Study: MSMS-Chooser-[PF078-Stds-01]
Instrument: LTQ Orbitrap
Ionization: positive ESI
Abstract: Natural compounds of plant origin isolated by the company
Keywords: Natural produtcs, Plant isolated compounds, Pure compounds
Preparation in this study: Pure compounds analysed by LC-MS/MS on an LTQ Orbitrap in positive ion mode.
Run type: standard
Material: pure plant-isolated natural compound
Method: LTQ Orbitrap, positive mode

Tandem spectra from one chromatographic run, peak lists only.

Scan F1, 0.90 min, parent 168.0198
| peak_mz | relative abundance |
| --- | --- |
| 61.0113 | 25 |
| 62.0191 | 10 |
| 62.9905 | 65 |
| 64.9861 | 4 |
| 71.9299 | 2 |
| 72.9376 | 6 |
| 78.0138 | 100 |
| 79.0215 | 38 |
| 80.0097 | 7 |
| 81.0174 | 2 |
| 89.9401 | 4 |
| 90.9479 | 4 |
| 99.0111 | 8 |
| 108.0164 | 46 |
| 114.9860 | 11 |
| 123.9912 | 12 |
| 124.9886 | 2 |
| 129.0126 | 10 |
| 131.0069 | 5 |
| 134.9194 | 7 |
| 134.9559 | 43 |
| 136.9521 | 4 |
| 138.0180 | 25 |
| 144.9876 | 20 |
| 145.9860 | 3 |
| 150.9509 | 43 |
| 152.9303 | 4 |
| 152.9467 | 4 |
| 152.9663 | 26 |

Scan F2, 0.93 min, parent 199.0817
| peak_mz | relative abundance |
| --- | --- |
| 57.0706 | 36 |
| 65.0062 | 17 |
| 79.0215 | 5 |
| 121.0680 | 100 |

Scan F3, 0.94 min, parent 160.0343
| peak_mz | relative abundance |
| --- | --- |
| 63.9983 | 4 |
| 65.9940 | 5 |
| 79.0216 | 83 |
| 80.0208 | 22 |
| 80.0250 | 69 |
| 81.0174 | 100 |
| 82.0206 | 62 |
| 118.0009 | 4 |

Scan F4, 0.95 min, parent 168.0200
| peak_mz | relative abundance |
| --- | --- |
| 56.9429 | 2 |
| 61.0113 | 22 |
| 62.0191 | 9 |
| 62.9905 | 67 |
| 63.9984 | 2 |
| 64.9863 | 4 |
| 72.9376 | 5 |
| 78.0138 | 100 |
| 79.0216 | 38 |
| 80.0096 | 8 |
| 81.0174 | 2 |
| 89.9401 | 4 |
| 90.9479 | 4 |
| 99.0112 | 5 |
| 108.0164 | 44 |
| 114.9861 | 17 |
| 115.9838 | 4 |
| 116.9089 | 3 |
| 123.9911 | 18 |
| 129.0125 | 10 |
| 131.0067 | 6 |
| 134.9197 | 9 |
| 134.9559 | 44 |
| 136.9519 | 3 |
| 138.0179 | 25 |
| 144.9877 | 24 |
| 145.9859 | 5 |
| 150.9509 | 44 |
| 152.9301 | 3 |
| 152.9666 | 22 |

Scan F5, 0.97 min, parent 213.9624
| peak_mz | relative abundance |
| --- | --- |
| 66.0331 | 3 |
| 95.0488 | 4 |
| 118.9247 | 4 |
| 141.0002 | 14 |
| 147.9903 | 3 |
| 153.9590 | 6 |
| 156.1381 | 100 |
| 158.0263 | 10 |
| 162.2045 | 4 |
| 202.8546 | 4 |

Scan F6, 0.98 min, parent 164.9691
| peak_mz | relative abundance |
| --- | --- |
| 61.0114 | 5 |
| 62.0191 | 74 |
| 79.0217 | 100 |
| 84.9599 | 17 |
| 105.9806 | 8 |
| 111.8653 | 4 |
| 114.9861 | 87 |
| 122.9940 | 4 |
| 123.9914 | 81 |
| 134.9196 | 27 |
| 144.9876 | 37 |
| 150.9509 | 38 |
| 152.9301 | 7 |

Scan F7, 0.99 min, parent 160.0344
| peak_mz | relative abundance |
| --- | --- |
| 63.9985 | 5 |
| 65.9942 | 5 |
| 79.0217 | 75 |
| 80.0209 | 20 |
| 80.0251 | 65 |
| 81.0175 | 100 |
| 82.0207 | 62 |
| 118.0016 | 6 |

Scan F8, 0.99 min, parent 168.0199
| peak_mz | relative abundance |
| --- | --- |
| 61.0113 | 24 |
| 62.0191 | 12 |
| 62.9906 | 69 |
| 64.9863 | 5 |
| 71.9299 | 3 |
| 72.9377 | 4 |
| 78.0138 | 100 |
| 79.0216 | 39 |
| 80.0095 | 4 |
| 81.0175 | 3 |
| 89.9402 | 4 |
| 90.9480 | 5 |
| 99.0114 | 5 |
| 108.0165 | 49 |
| 114.9861 | 22 |
| 123.9914 | 13 |
| 124.9895 | 3 |
| 129.0128 | 9 |
| 131.0072 | 5 |
| 134.9198 | 8 |
| 134.9561 | 39 |
| 135.9573 | 2 |
| 136.9522 | 3 |
| 138.0181 | 26 |
| 144.9879 | 21 |
| 145.9854 | 5 |
| 150.9510 | 40 |
| 151.9514 | 2 |
| 152.9306 | 4 |
| 152.9666 | 24 |
| 154.9625 | 2 |

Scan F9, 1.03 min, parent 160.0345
| peak_mz | relative abundance |
| --- | --- |
| 63.9983 | 3 |
| 65.9941 | 3 |
| 79.0216 | 69 |
| 80.0209 | 21 |
| 80.0250 | 60 |
| 81.0174 | 100 |
| 82.0207 | 61 |
| 108.9962 | 2 |
| 118.0018 | 4 |

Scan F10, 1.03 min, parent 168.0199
| peak_mz | relative abundance |
| --- | --- |
| 56.9429 | 2 |
| 61.0113 | 22 |
| 62.0191 | 12 |
| 62.9906 | 57 |
| 64.9864 | 4 |
| 71.9299 | 3 |
| 72.9378 | 3 |
| 78.0138 | 100 |
| 79.0216 | 38 |
| 80.0096 | 6 |
| 89.9402 | 4 |
| 90.9482 | 6 |
| 99.0113 | 5 |
| 101.0054 | 2 |
| 108.0165 | 51 |
| 114.9861 | 11 |
| 123.9913 | 19 |
| 124.9894 | 3 |
| 129.0123 | 7 |
| 131.0068 | 5 |
| 134.9198 | 11 |
| 134.9561 | 41 |
| 135.9574 | 3 |
| 136.9523 | 2 |
| 138.0180 | 33 |
| 144.9877 | 25 |
| 145.9858 | 4 |
| 150.9511 | 39 |
| 152.9304 | 3 |
| 152.9667 | 23 |

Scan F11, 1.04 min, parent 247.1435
| peak_mz | relative abundance |
| --- | --- |
| 88.9529 | 9 |
| 101.0032 | 15 |
| 159.0070 | 54 |
| 168.9910 | 19 |
| 185.9641 | 11 |
| 186.9274 | 23 |
| 186.9665 | 6 |
| 187.0013 | 100 |
| 187.9606 | 7 |
| 200.1784 | 6 |
| 203.1172 | 18 |
| 247.1440 | 71 |

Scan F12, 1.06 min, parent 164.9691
| peak_mz | relative abundance |
| --- | --- |
| 56.9655 | 4 |
| 61.0114 | 8 |
| 62.0191 | 72 |
| 79.0217 | 98 |
| 84.9599 | 23 |
| 105.9809 | 8 |
| 114.9860 | 100 |
| 116.9095 | 7 |
| 123.9913 | 88 |
| 134.9197 | 39 |
| 144.9881 | 35 |
| 148.0858 | 5 |
| 150.9509 | 46 |
